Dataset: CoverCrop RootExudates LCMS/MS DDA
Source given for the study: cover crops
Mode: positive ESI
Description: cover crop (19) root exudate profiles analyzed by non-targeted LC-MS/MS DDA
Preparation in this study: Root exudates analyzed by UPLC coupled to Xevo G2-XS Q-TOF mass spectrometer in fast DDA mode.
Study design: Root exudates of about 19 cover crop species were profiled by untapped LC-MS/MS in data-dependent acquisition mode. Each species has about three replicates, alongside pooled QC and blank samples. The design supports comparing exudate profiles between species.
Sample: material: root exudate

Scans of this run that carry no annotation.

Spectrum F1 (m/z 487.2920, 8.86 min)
(109.1113;433)
(120.0880;445)
(133.1027;433)
(181.0903;867)
(258.1864;795)
(304.1943;422)
(315.1405;445)
(423.3258;999)
(441.1845;783)
(458.2843;662)

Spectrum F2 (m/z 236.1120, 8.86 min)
(95.0559;97)
(149.1313;72)
(194.1065;72)
(207.1047;408)
(208.1108;436)
(208.1197;97)
(209.1142;123)
(220.1214;86)
(221.1208;999)
(222.1186;83)

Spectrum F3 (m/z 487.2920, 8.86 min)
(97.0669;165)
(103.0658;165)
(166.1295;206)
(201.1270;165)
(226.2129;261)
(287.1345;196)
(328.2481;210)
(389.1761;170)
(406.1352;185)
(487.2920;999)

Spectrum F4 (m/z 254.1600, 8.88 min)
(91.0537;593)
(143.0864;657)
(168.0867;867)
(171.1036;769)
(179.0834;549)
(210.1286;999)
(211.0952;669)
(224.1431;637)
(227.0784;845)
(254.1599;571)

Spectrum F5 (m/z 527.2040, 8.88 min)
(231.0838;465)
(284.1878;483)
(344.1748;999)
(363.1494;724)
(414.7041;483)
(418.6796;965)
(421.3056;448)
(422.2889;706)
(445.2154;483)
(486.2680;620)

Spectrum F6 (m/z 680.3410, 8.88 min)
(124.0791;587)
(177.1069;507)
(298.7297;999)
(395.1270;523)
(481.0294;587)
(504.6154;745)
(510.9947;618)
(551.6876;713)
(553.2750;555)
(622.3021;571)

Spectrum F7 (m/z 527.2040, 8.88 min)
(100.1208;556)
(179.1187;670)
(236.0603;872)
(326.2411;455)
(364.1466;999)
(392.2518;430)
(448.1941;518)
(455.2697;430)
(465.1514;481)
(509.2969;948)

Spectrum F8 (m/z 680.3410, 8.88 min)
(469.1374;236)
(537.1313;228)
(549.2654;251)
(598.9561;299)
(647.3461;299)
(661.6674;220)
(663.3299;251)
(663.3878;251)
(678.4996;259)
(680.3384;999)

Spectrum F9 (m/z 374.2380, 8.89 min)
(86.1076;84)
(104.1132;75)
(109.1041;121)
(170.1174;104)
(184.0728;941)
(226.1497;188)
(227.1533;98)
(333.1470;999)
(333.1802;79)
(374.2345;103)

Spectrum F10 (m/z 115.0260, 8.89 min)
(49.9956;576)
(63.0230;350)
(73.0080;210)
(74.0203;389)
(75.0204;148)
(89.0374;970)
(89.0460;999)
(90.0472;335)
(113.0409;156)

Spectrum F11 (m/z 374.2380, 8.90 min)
(86.1001;61)
(125.0122;59)
(184.0621;56)
(184.0793;265)
(185.0892;62)
(188.1209;65)
(333.1469;999)
(333.1680;59)
(334.1523;123)
(334.1675;66)

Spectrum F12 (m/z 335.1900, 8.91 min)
(67.0614;876)
(95.0875;999)
(109.0656;922)
(120.0993;630)
(147.1246;845)
(164.1092;461)
(173.1345;599)
(254.1877;661)
(276.1762;691)
(276.7003;953)

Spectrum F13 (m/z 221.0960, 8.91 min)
(165.0676;119)
(191.0762;209)
(191.0858;158)
(191.0937;183)
(192.0963;243)
(193.0959;227)
(205.0993;182)
(206.0938;444)
(206.1094;999)
(207.1105;322)

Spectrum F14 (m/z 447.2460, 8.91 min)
(184.0788;405)
(203.1010;445)
(240.2667;405)
(248.1501;396)
(263.2140;465)
(313.1934;415)
(406.1095;752)
(407.2316;425)
(429.2804;999)
(447.2481;427)

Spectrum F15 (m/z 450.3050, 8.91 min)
(159.0960;485)
(208.1297;999)
(239.1809;609)
(251.1376;513)
(251.1475;838)
(257.1302;571)
(277.2125;447)
(331.2725;609)
(390.3049;628)
(405.3203;828)

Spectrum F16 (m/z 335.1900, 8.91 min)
(67.0585;441)
(82.0694;836)
(109.0666;476)
(149.1288;418)
(160.9921;500)
(165.0955;383)
(224.0676;383)
(260.0810;511)
(295.1380;999)
(320.2539;418)

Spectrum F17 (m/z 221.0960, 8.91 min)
(57.0734;54)
(91.0546;77)
(191.0768;150)
(191.0900;405)
(205.0998;114)
(205.1086;119)
(206.0941;161)
(206.1093;999)
(207.0969;57)
(207.1099;337)

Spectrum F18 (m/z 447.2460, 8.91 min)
(147.0801;999)
(153.0925;386)
(239.0926;373)
(251.1492;479)
(261.1474;360)
(274.1421;733)
(331.1476;373)
(359.2603;439)
(365.1266;733)
(430.1212;653)

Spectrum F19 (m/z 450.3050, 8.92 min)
(137.1395;339)
(139.0787;511)
(163.1495;921)
(208.1337;654)
(241.2026;481)
(251.1342;559)
(251.1464;416)
(369.1520;545)
(390.2978;651)
(450.3033;999)

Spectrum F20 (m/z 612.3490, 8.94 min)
(219.2249;532)
(226.0585;999)
(226.0689;626)
(245.0725;231)
(282.1863;393)
(282.9268;262)
(304.1626;424)
(334.1802;231)
(384.1878;224)
(521.2432;286)

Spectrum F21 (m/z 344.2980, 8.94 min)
(91.0599;870)
(106.0732;888)
(116.0599;814)
(151.0787;722)
(153.0990;981)
(183.0013;666)
(188.0367;592)
(237.1270;759)
(260.2330;629)
(305.2057;999)

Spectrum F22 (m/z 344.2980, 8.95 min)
(138.0582;689)
(155.1079;486)
(191.1494;851)
(192.0833;918)
(220.1059;783)
(262.2588;851)
(286.1118;999)
(303.1732;554)
(329.2578;702)
(344.3030;739)

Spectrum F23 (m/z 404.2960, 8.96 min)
(123.0384;70)
(133.0948;64)
(199.0381;56)
(265.1974;72)
(283.2632;999)
(284.2650;68)
(284.2776;67)
(369.2104;70)
(387.3410;68)
(389.3241;54)

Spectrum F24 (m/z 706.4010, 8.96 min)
(140.0340;672)
(243.2182;591)
(290.2040;713)
(292.1783;999)
(351.2299;652)
(447.2698;958)
(519.0475;816)
(601.3246;591)
(665.3967;672)
(666.0033;652)

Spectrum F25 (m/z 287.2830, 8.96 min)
(73.0656;368)
(130.8868;358)
(148.9154;452)
(157.0931;294)
(157.1053;999)
(173.1121;400)
(176.0661;284)
(188.1336;358)
(218.1216;347)
(269.2001;431)

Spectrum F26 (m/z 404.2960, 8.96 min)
(215.1467;112)
(221.1227;205)
(283.2610;999)
(283.2769;316)
(284.2627;283)
(284.2718;118)
(288.1760;156)
(299.1676;195)
(346.1616;112)
(347.2700;333)

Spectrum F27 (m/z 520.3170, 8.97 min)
(104.1083;647)
(184.0738;999)
(191.0720;53)
(222.1278;51)
(289.7478;52)
(307.2331;46)
(479.3217;66)
(485.8033;48)
(502.3349;51)
(503.3531;54)

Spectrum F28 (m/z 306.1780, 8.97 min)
(143.0822;239)
(143.0894;609)
(144.0847;417)
(145.1061;215)
(149.0375;229)
(159.1103;233)
(180.1836;224)
(240.0586;316)
(288.1934;981)
(288.2032;999)

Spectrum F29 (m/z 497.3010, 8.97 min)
(121.1104;255)
(135.1197;362)
(164.1522;328)
(199.1670;496)
(199.1759;248)
(204.1654;302)
(299.1726;342)
(333.2299;228)
(456.2927;282)
(497.3065;999)

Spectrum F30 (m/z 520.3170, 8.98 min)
(104.1059;463)
(104.1124;253)
(184.0712;999)
(184.0796;707)
(185.0830;79)
(258.1172;93)
(351.1268;87)
(416.2855;78)
(502.3343;90)
(520.3180;76)

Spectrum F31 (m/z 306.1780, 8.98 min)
(128.0655;393)
(129.0692;354)
(132.0827;525)
(143.0840;642)
(144.0888;999)
(147.1155;459)
(158.0697;380)
(158.1126;492)
(260.1936;393)
(288.2012;387)

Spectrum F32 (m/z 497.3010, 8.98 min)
(79.0574;671)
(87.0648;702)
(133.1075;999)
(135.1238;921)
(155.0457;733)
(201.1281;765)
(293.0425;640)
(415.1668;780)
(421.2242;718)
(439.2335;796)

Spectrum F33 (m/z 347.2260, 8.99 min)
(105.0777;322)
(135.0798;999)
(135.0886;161)
(136.0949;128)
(149.1028;123)
(177.1281;519)
(178.1375;151)
(209.1448;145)
(221.1825;174)
(319.7021;222)

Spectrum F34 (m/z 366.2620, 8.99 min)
(97.0722;494)
(98.9883;356)
(155.0184;379)
(163.1493;437)
(175.0785;391)
(201.1333;999)
(211.0620;425)
(279.1210;460)
(284.2377;735)
(349.3278;379)

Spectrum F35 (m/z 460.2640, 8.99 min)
(83.0886;666)
(95.0886;646)
(147.1212;823)
(173.0737;881)
(265.1783;869)
(293.1764;745)
(299.1768;705)
(333.2051;784)
(419.1873;999)
(425.3515;921)

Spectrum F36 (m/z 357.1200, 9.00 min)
(132.0965;206)
(135.0791;131)
(149.1343;265)
(161.1443;155)
(205.1623;999)
(205.1749;194)
(228.1522;123)
(233.1546;937)
(234.1522;147)
(287.1104;166)

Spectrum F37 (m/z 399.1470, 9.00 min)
(149.0990;222)
(171.0887;111)
(176.1577;149)
(186.0577;114)
(198.9092;116)
(283.2621;999)
(296.2917;347)
(318.2978;126)
(358.1553;280)
(358.2116;109)

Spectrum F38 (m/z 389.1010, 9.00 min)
(172.0082;999)
(185.0092;288)
(185.0181;348)
(205.0840;182)
(271.0551;218)
(278.1994;186)
(308.2144;220)
(315.1003;208)
(329.1126;174)
(349.2104;401)

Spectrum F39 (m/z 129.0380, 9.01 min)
(77.0452;207)
(79.0530;225)
(102.0416;261)
(103.0430;207)
(103.0535;784)
(104.0569;216)
(122.9652;297)
(126.0377;189)
(127.0514;866)
(127.0589;999)

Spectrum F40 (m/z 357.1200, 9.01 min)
(131.0832;232)
(135.0787;263)
(149.1002;216)
(187.1445;278)
(205.1600;958)
(206.1624;459)
(215.1458;417)
(233.1553;999)
(242.1684;459)
(283.1826;216)

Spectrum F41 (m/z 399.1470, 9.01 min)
(117.0738;63)
(165.1283;45)
(239.1238;49)
(283.2639;640)
(296.0731;47)
(296.2973;999)
(297.2970;218)
(318.2221;43)
(358.1429;84)
(359.1666;53)

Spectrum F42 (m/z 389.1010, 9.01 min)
(114.9772;75)
(133.1101;83)
(172.0056;999)
(173.0181;80)
(185.0144;406)
(271.0474;166)
(272.0485;93)
(301.1843;140)
(307.2043;88)
(329.2376;75)

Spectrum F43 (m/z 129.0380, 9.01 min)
(79.0502;327)
(81.9447;138)
(102.0418;352)
(102.0504;193)
(103.0480;658)
(103.0548;999)
(112.0949;132)
(126.0497;364)
(127.0499;635)
(127.0591;958)

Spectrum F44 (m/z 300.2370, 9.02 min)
(147.0842;212)
(161.1238;332)
(185.0963;202)
(186.1261;528)
(187.1110;999)
(187.1174;584)
(187.1323;347)
(201.1612;218)
(203.1324;259)
(215.1624;270)

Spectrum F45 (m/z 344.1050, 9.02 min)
(145.1008;314)
(171.0548;416)
(172.0663;999)
(191.1089;343)
(201.1708;416)
(202.1615;306)
(206.0726;306)
(239.1850;722)
(303.2622;314)
(310.1414;379)

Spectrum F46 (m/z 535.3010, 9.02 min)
(105.0757;241)
(209.0325;341)
(269.1935;729)
(269.2112;348)
(270.3131;288)
(271.2044;408)
(273.0407;268)
(451.3115;254)
(495.3518;329)
(535.2964;999)

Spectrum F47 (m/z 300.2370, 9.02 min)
(59.0525;120)
(144.0958;88)
(187.1147;999)
(199.1084;164)
(199.1221;98)
(203.1023;132)
(213.1402;151)
(214.1662;135)
(228.1666;86)
(259.1328;95)

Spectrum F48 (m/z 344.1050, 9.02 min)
(106.0531;513)
(133.0345;453)
(148.1135;775)
(161.1349;346)
(191.1097;560)
(255.2716;703)
(272.2185;358)
(303.1348;358)
(303.1788;999)
(324.1568;703)

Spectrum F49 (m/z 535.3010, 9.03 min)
(211.1124;323)
(269.1980;999)
(269.9962;421)
(279.1607;392)
(379.2083;421)
(389.1276;725)
(449.1035;421)
(484.7687;392)
(503.4729;402)
(518.4347;382)

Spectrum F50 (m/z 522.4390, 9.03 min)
(257.1810;239)
(257.1926;999)
(257.2073;284)
(309.3210;802)
(309.3322;674)
(309.3470;400)
(310.3402;202)
(361.1837;219)
(480.2242;214)
(481.1945;261)

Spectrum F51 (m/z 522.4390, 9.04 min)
(247.1599;430)
(257.1899;999)
(295.1106;327)
(309.3199;727)
(309.3386;997)
(367.1524;319)
(383.2403;282)
(395.2446;779)
(429.7553;312)
(508.3977;267)

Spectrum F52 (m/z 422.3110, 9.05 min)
(83.0610;44)
(110.0717;999)
(110.0800;264)
(156.0777;810)
(156.0844;351)
(157.0756;38)
(157.0852;47)
(161.1468;48)
(186.1218;38)
(382.2081;55)

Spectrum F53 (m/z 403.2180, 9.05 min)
(109.1042;140)
(116.0408;208)
(133.1034;219)
(227.1553;171)
(306.1806;187)
(308.1736;261)
(317.1689;999)
(318.1712;298)
(322.0818;146)
(372.1388;183)

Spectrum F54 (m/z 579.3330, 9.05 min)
(91.0554;506)
(189.2274;612)
(240.2762;679)
(301.0753;785)
(344.2729;559)
(477.2954;519)
(519.3093;479)
(539.3507;999)
(544.3064;519)
(544.4073;732)

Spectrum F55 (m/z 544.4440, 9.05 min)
(144.0777;903)
(279.0971;849)
(279.1739;999)
(353.2478;614)
(363.2694;668)
(502.3185;723)
(503.2900;903)
(517.2285;705)
(526.3649;741)
(527.2944;687)

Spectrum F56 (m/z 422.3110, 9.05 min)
(93.0496;98)
(109.1020;39)
(110.0725;999)
(111.0759;55)
(141.0125;39)
(156.0768;930)
(157.0704;42)
(157.0796;39)
(214.0337;45)
(288.1017;54)

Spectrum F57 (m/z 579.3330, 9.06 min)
(135.1281;687)
(182.0870;458)
(195.0101;254)
(264.1950;263)
(338.3770;364)
(367.1615;364)
(423.2022;314)
(533.3593;356)
(561.3132;322)
(579.3356;999)

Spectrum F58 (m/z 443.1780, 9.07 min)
(109.0999;53)
(110.9777;46)
(145.1062;45)
(174.9460;160)
(192.9455;68)
(192.9543;126)
(239.1437;41)
(280.8404;48)
(361.1387;999)
(362.1398;96)

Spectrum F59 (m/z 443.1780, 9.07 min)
(113.0752;64)
(192.9453;318)
(192.9581;218)
(193.1570;64)
(230.1652;66)
(324.3360;80)
(361.1396;999)
(362.1377;139)
(362.1494;226)
(426.3699;112)

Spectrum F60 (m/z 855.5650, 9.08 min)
(307.1343;28)
(500.2004;22)
(537.0219;39)
(597.4382;22)
(613.8557;35)
(714.3957;19)
(773.4774;66)
(813.9730;20)
(845.1966;54)
(855.5614;999)

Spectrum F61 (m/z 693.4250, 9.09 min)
(319.2405;458)
(331.1663;540)
(345.1720;796)
(389.1259;999)
(434.1985;513)
(449.2581;459)
(473.2401;365)
(495.4195;473)
(505.3143;621)
(653.3856;445)

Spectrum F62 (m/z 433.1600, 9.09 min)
(104.0706;154)
(219.1395;485)
(229.1300;160)
(251.1570;173)
(251.1688;242)
(279.1617;999)
(279.1739;381)
(293.1751;166)
(342.2466;206)
(375.2251;320)

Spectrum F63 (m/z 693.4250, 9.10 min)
(307.1921;474)
(359.0956;694)
(389.1307;999)
(391.2191;559)
(514.2475;575)
(543.6866;508)
(566.1491;829)
(581.3071;609)
(648.4373;694)
(675.4839;609)

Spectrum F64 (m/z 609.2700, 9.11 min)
(195.0737;101)
(251.1557;112)
(307.1602;107)
(339.1311;101)
(367.1880;79)
(377.0177;79)
(386.2562;90)
(511.1579;137)
(511.1779;282)
(609.2726;999)

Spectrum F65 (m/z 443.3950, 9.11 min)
(120.1017;21)
(163.1518;26)
(207.0704;22)
(291.1319;26)
(305.1475;37)
(324.3264;999)
(325.3307;117)
(359.2052;22)
(361.1425;123)

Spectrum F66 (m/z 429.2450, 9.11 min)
(85.0395;160)
(171.0347;182)
(310.2845;630)
(347.2621;999)
(348.2698;501)
(369.2430;507)
(370.2370;176)
(389.1183;252)
(389.1348;195)
(412.2907;157)

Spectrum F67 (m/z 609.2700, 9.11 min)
(100.1194;839)
(111.0471;546)
(140.0825;533)
(242.1535;480)
(319.1610;519)
(327.1589;786)
(444.2115;440)
(501.4348;999)
(511.1634;519)
(523.0731;626)

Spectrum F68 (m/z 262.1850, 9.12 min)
(70.0100;137)
(93.0681;133)
(95.0889;204)
(216.1706;131)
(220.1196;129)
(221.1087;135)
(246.1283;999)
(246.1422;249)
(247.1323;504)
(248.0699;159)

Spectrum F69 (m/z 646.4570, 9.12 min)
(89.0606;330)
(133.0821;377)
(133.0868;999)
(171.1745;492)
(175.1088;576)
(177.1140;468)
(215.1989;307)
(221.1388;330)
(263.1307;423)
(309.1982;423)

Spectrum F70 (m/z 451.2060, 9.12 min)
(192.1069;430)
(223.1056;822)
(326.1868;455)
(368.3017;645)
(369.1601;826)
(378.2077;443)
(408.3412;999)
(423.3382;759)
(433.2716;493)
(446.9510;493)

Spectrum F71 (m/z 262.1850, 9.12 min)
(95.0870;177)
(95.0949;186)
(107.0865;201)
(119.0883;246)
(121.1089;141)
(205.0932;154)
(246.1205;286)
(246.1301;999)
(247.1340;767)
(248.1397;212)

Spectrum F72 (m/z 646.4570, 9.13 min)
(133.0818;676)
(133.0951;999)
(265.1694;229)
(292.2331;236)
(317.2326;277)
(338.1270;283)
(447.3821;297)
(472.3171;459)
(607.3056;283)
(618.2140;317)

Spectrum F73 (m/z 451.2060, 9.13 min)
(83.0497;459)
(121.1080;486)
(124.0826;459)
(232.1387;621)
(300.0479;621)
(303.1245;513)
(369.1709;837)
(370.1593;999)
(388.1085;445)
(411.1980;513)

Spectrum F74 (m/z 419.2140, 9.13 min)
(125.0619;358)
(171.1230;377)
(253.1771;349)
(295.2072;386)
(303.1593;377)
(311.0829;433)
(316.2657;433)
(321.1688;999)
(361.2372;641)
(390.2765;367)

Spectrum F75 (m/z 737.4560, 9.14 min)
(333.2109;95)
(489.1155;44)
(527.0249;64)
(556.6805;42)
(575.1057;52)
(623.3038;44)
(683.3359;52)
(693.1717;41)
(701.4686;42)
(737.4576;999)

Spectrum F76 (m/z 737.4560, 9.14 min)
(277.1483;68)
(313.2769;148)
(399.1717;68)
(458.0566;100)
(549.1796;90)
(604.9124;94)
(606.2703;109)
(648.0355;76)
(719.4225;74)
(737.4613;999)

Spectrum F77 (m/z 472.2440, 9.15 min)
(165.1406;431)
(209.0459;422)
(211.1488;460)
(223.1280;431)
(263.2065;595)
(337.0026;441)
(351.1303;999)
(385.2411;518)
(401.2298;469)
(401.2439;568)

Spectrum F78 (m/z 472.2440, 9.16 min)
(85.0431;472)
(118.0468;494)
(135.0869;593)
(290.2083;527)
(343.2677;516)
(383.2113;648)
(385.2773;527)
(389.1590;593)
(390.1982;593)
(401.2306;999)

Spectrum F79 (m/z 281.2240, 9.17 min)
(67.0545;619)
(95.0900;999)
(101.0692;817)
(123.1171;528)
(149.1446;568)
(210.1317;709)
(224.1376;618)
(224.1468;659)
(231.2088;561)
(232.2273;948)

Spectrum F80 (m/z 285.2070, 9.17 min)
(185.1221;291)
(200.1338;302)
(225.0658;298)
(225.0848;294)
(239.0854;999)
(253.1059;516)
(267.1988;250)
(268.1277;792)
(268.1409;254)
(269.1248;306)

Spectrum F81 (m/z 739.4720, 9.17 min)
(114.0982;829)
(198.1355;808)
(209.0784;999)
(286.1299;701)
(475.2471;701)
(517.4232;914)
(693.4064;680)
(694.4208;701)
(700.3870;829)
(717.7415;850)

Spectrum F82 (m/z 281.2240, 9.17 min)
(56.0534;562)
(161.1349;424)
(202.0495;434)
(211.1308;635)
(224.1405;556)
(225.1488;518)
(231.2077;498)
(239.1715;610)
(264.1800;877)
(281.2222;999)

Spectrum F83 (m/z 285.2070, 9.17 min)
(185.1188;309)
(186.1223;293)
(225.0803;209)
(239.0847;476)
(253.1012;506)
(254.1024;299)
(267.1919;313)
(268.1324;999)
(269.1351;243)
(285.2033;436)

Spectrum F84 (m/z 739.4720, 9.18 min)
(243.1506;51)
(359.1498;34)
(375.1376;27)
(396.1874;24)
(504.0808;39)
(546.0391;43)
(658.2159;39)
(679.4015;26)
(682.2164;45)
(739.4775;999)

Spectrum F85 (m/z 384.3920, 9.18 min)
(119.0870;347)
(123.1172;371)
(161.1410;479)
(175.1523;479)
(176.1164;383)
(185.0688;999)
(228.1774;347)
(235.1653;359)
(270.0769;371)
(343.2238;755)

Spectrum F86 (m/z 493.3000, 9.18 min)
(175.0351;639)
(191.0811;557)
(369.2735;541)
(370.0805;541)
(371.0918;671)
(371.1129;753)
(394.1683;770)
(401.0464;671)
(412.1219;999)
(431.3637;786)

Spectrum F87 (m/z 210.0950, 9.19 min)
(68.9840;102)
(91.0522;90)
(152.0624;82)
(153.0688;80)
(180.0748;139)
(194.0947;135)
(194.1050;139)
(195.1040;999)
(195.1175;195)
(196.1089;129)

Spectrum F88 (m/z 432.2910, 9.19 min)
(151.0354;597)
(151.0462;999)
(233.1282;889)
(248.1678;612)
(319.2079;568)
(322.1434;554)
(333.2014;620)
(333.3319;641)
(350.2314;714)
(352.1722;627)

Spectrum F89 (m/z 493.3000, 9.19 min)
(83.0909;132)
(119.0849;178)
(120.0848;161)
(202.8815;149)
(237.1849;239)
(249.0968;161)
(391.2105;219)
(460.1857;149)
(475.2971;239)
(493.2943;999)

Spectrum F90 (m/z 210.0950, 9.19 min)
(79.0512;57)
(98.9815;65)
(139.0465;56)
(167.0869;64)
(180.0856;60)
(194.0986;340)
(195.0855;166)
(195.1039;999)
(196.1081;193)
(196.1156;145)

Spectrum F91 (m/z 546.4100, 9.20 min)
(103.0391;204)
(103.0721;190)
(217.1254;129)
(232.1686;124)
(251.0522;225)
(278.1747;999)
(281.1205;144)
(331.2189;132)
(410.2588;233)
(438.2997;119)

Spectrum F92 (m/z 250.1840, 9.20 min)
(98.0620;72)
(206.0753;78)
(206.0973;138)
(208.1141;185)
(221.1195;999)
(222.1265;151)
(234.1251;119)
(234.1389;62)
(235.0561;66)
(235.1319;80)

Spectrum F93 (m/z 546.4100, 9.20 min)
(278.1070;172)
(278.1724;999)
(279.1772;202)
(301.1569;172)
(366.2339;194)
(379.2076;202)
(410.2594;225)
(433.4027;185)
(511.3399;286)
(529.4612;167)

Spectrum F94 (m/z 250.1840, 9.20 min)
(98.0630;79)
(109.0953;88)
(121.1029;86)
(152.1178;84)
(166.1262;85)
(207.1093;96)
(208.1065;157)
(220.1161;88)
(221.1215;999)
(222.1218;95)

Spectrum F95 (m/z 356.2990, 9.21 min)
(107.0929;136)
(135.1201;136)
(148.1129;288)
(149.0963;177)
(171.0836;148)
(177.1281;136)
(191.1453;169)
(219.1412;999)
(315.1381;185)
(315.1856;366)

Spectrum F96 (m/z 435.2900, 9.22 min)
(105.0708;283)
(137.1392;497)
(165.0735;277)
(280.1645;308)
(321.1714;999)
(337.1548;371)
(339.1844;497)
(404.2128;352)
(417.2502;296)
(417.4052;314)

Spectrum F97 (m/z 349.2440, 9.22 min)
(107.0884;23)
(109.0658;71)
(123.0753;35)
(123.0830;170)
(135.0856;38)
(161.1377;23)
(179.1442;999)
(180.1434;56)
(180.1522;71)
(293.2100;36)

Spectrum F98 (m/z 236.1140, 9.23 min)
(192.0900;302)
(193.0918;357)
(194.0931;616)
(194.1078;453)
(207.1009;476)
(207.1134;695)
(208.1110;424)
(220.1112;999)
(221.1158;828)
(221.1330;331)

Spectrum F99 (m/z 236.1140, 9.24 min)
(98.0623;130)
(175.0760;126)
(194.0970;438)
(194.1078;250)
(206.1074;334)
(207.1086;440)
(220.1122;475)
(220.1314;135)
(221.1211;999)
(222.1078;149)

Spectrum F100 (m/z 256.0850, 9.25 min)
(95.0875;128)
(186.0938;133)
(186.1015;135)
(214.0682;263)
(214.1182;107)
(227.0771;999)
(228.0956;99)
(241.0931;327)
(242.0990;84)
(242.1082;90)

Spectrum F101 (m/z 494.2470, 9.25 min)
(104.1113;102)
(125.0042;88)
(164.1308;115)
(291.1498;227)
(295.0251;116)
(392.1737;90)
(402.2085;88)
(412.1274;999)
(413.1422;150)
(414.1187;92)

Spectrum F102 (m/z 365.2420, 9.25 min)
(86.0991;686)
(109.0446;760)
(137.0992;894)
(142.9369;641)
(197.1325;626)
(198.2156;581)
(280.2916;656)
(325.1354;641)
(325.1960;999)
(347.2517;671)

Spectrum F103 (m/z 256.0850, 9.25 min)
(186.0901;286)
(200.1216;240)
(227.0757;999)
(227.0901;367)
(228.0929;459)
(238.1603;226)
(240.0859;260)
(240.1638;230)
(241.0915;421)
(242.1169;199)

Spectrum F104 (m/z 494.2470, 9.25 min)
(184.0740;91)
(245.1987;55)
(247.0447;72)
(332.1592;79)
(332.1751;56)
(338.2950;52)
(412.1241;999)
(412.1428;164)
(412.1645;52)
(413.1351;366)

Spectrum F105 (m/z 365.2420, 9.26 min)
(135.1180;330)
(161.1377;582)
(207.1449;478)
(229.1467;356)
(244.0372;339)
(280.2924;500)
(299.0779;365)
(333.1520;426)
(347.2592;999)
(365.2385;365)

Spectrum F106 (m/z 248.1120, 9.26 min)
(84.9605;179)
(105.0736;179)
(191.0829;153)
(191.0945;151)
(206.0979;319)
(207.1172;146)
(221.1178;134)
(232.1130;999)
(232.1226;260)
(233.1169;418)

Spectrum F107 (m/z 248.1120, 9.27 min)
(206.0999;506)
(207.0334;178)
(207.1062;157)
(219.0993;140)
(220.1172;138)
(221.0968;178)
(232.1149;999)
(233.1185;575)
(233.1298;371)
(234.1310;204)

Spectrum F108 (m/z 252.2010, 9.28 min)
(88.0765;306)
(128.1107;435)
(170.1568;371)
(196.1124;258)
(196.1275;274)
(209.1208;999)
(210.1228;349)
(223.0935;357)
(223.1311;537)
(238.1212;301)

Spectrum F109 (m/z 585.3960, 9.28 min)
(287.1613;160)
(357.1429;51)
(505.1466;42)
(507.3858;38)
(512.2459;30)
(525.3887;999)
(526.3909;320)
(545.3407;30)
(568.3439;37)
(585.3987;45)

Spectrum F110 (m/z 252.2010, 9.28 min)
(132.0685;426)
(140.1056;412)
(170.1578;560)
(181.1001;999)
(183.1211;440)
(195.1098;628)
(209.1191;594)
(223.0967;580)
(223.1172;452)
(237.1515;708)

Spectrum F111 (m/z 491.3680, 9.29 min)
(247.1044;74)
(292.2003;95)
(313.0497;53)
(330.1808;55)
(369.1033;140)
(410.1248;999)
(410.1417;435)
(411.1378;145)
(428.1447;58)
(491.3714;69)

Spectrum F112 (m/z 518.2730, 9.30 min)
(289.1521;190)
(303.1578;264)
(303.1695;212)
(317.1340;439)
(335.1868;302)
(351.1325;233)
(354.1351;235)
(363.1794;999)
(376.2869;212)
(477.2425;202)

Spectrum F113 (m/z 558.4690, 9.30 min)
(100.1097;975)
(177.1688;804)
(347.1703;902)
(374.2063;950)
(436.1101;902)
(441.3665;755)
(455.2531;780)
(458.1930;755)
(481.3818;999)
(524.3207;950)

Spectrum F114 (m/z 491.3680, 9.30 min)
(233.0840;62)
(246.0982;53)
(247.0967;48)
(247.1121;50)
(369.1010;155)
(410.1300;999)
(410.1732;64)
(411.1297;106)
(451.2109;49)
(451.6523;51)

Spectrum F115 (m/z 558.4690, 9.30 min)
(105.0745;999)
(246.0804;573)
(251.1670;589)
(361.2477;573)
(435.1626;818)
(455.2881;589)
(475.3347;901)
(499.2573;622)
(505.2669;639)
(519.1406;573)

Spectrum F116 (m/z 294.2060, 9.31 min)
(83.0114;283)
(83.0214;171)
(100.0407;999)
(100.0467;314)
(163.1521;299)
(182.1226;443)
(202.0558;200)
(263.0837;168)
(263.0939;247)
(279.2136;198)

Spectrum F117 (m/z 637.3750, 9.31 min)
(255.2514;999)
(267.8019;419)
(277.1787;469)
(291.1811;666)
(335.0474;555)
(393.3552;518)
(429.3205;419)
(442.1591;419)
(452.1734;382)
(596.3640;395)

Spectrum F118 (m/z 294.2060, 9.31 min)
(83.0135;187)
(100.0410;999)
(172.0901;202)
(182.1175;576)
(182.1260;189)
(189.1511;151)
(198.1278;151)
(238.1735;180)
(245.2241;135)
(279.1899;142)
